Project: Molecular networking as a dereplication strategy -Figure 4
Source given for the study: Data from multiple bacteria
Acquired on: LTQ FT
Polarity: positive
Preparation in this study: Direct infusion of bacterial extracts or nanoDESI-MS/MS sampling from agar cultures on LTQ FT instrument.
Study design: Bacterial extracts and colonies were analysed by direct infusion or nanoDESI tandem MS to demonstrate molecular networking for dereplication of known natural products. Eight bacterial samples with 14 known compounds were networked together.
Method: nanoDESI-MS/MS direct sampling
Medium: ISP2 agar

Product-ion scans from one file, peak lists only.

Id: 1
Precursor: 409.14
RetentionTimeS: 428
m_z: [392.07,391.07,390.14,362.22,338.17,266.06,251.06,250.10,249.03,221.01]
intensity: [22,100,56,48,43,62,22,69,31,40]

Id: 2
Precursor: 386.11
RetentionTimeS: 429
m_z: [368.99,368.09,367.00,341.03,324.93,294.88,287.09,284.92,276.79,164.97]
intensity: [12,44,82,12,100,62,35,11,20,13]

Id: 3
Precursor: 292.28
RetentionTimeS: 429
m_z: [276.06,274.99,273.99,273.05,262.94,245.09,230.96,185.01,158.93,130.04]
intensity: [17,59,82,100,26,22,39,22,17,17]

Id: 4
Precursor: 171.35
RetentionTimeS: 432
m_z: [153.95,152.98,152.04,142.98,134.94,129.91,128.94,124.96,111.98,85.13]
intensity: [28,100,19,22,12,11,10,22,11,15]

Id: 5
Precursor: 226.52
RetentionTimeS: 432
m_z: [210.02,208.99,208.01,191.07,180.97,180.02,173.13,158.85,129.02,84.08]
intensity: [12,100,18,2,2,2,2,4,2,2]

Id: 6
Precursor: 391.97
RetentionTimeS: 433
m_z: [377.09,375.13,374.16,373.01,293.97,276.05,262.03,250.05,229.04,149.01]
intensity: [30,31,100,64,30,22,25,27,35,19]

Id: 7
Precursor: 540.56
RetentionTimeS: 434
m_z: [523.13,521.98,521.21,496.10,495.05,472.98,377.04,365.01,360.10,196.88]
intensity: [75,100,60,13,25,30,31,18,20,30]

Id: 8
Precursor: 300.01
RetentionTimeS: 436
m_z: [283.03,281.99,281.00,271.02,254.98,244.98,224.94,210.89,170.98,117.94]
intensity: [44,70,100,69,22,20,25,70,27,20]

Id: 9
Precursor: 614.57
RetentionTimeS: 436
m_z: [597.18,596.20,595.26,524.13,514.10,497.19,496.07,443.60,443.01,414.02]
intensity: [24,15,30,8,8,9,16,22,100,17]

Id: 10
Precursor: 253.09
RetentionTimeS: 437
m_z: [237.05,234.97,233.98,207.94,207.01,195.05,194.01,192.93,164.97,148.85]
intensity: [37,100,75,76,34,38,62,45,30,42]

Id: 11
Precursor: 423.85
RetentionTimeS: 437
m_z: [406.09,405.10,387.96,376.97,364.98,362.82,360.01,346.00,266.06,236.95]
intensity: [59,100,16,16,62,19,41,32,10,12]

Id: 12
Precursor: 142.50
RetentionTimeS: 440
m_z: [131.28,124.93,123.99,113.87,98.02,96.99,96.07,83.95,74.03,60.04]
intensity: [51,100,93,43,35,73,39,47,36,35]
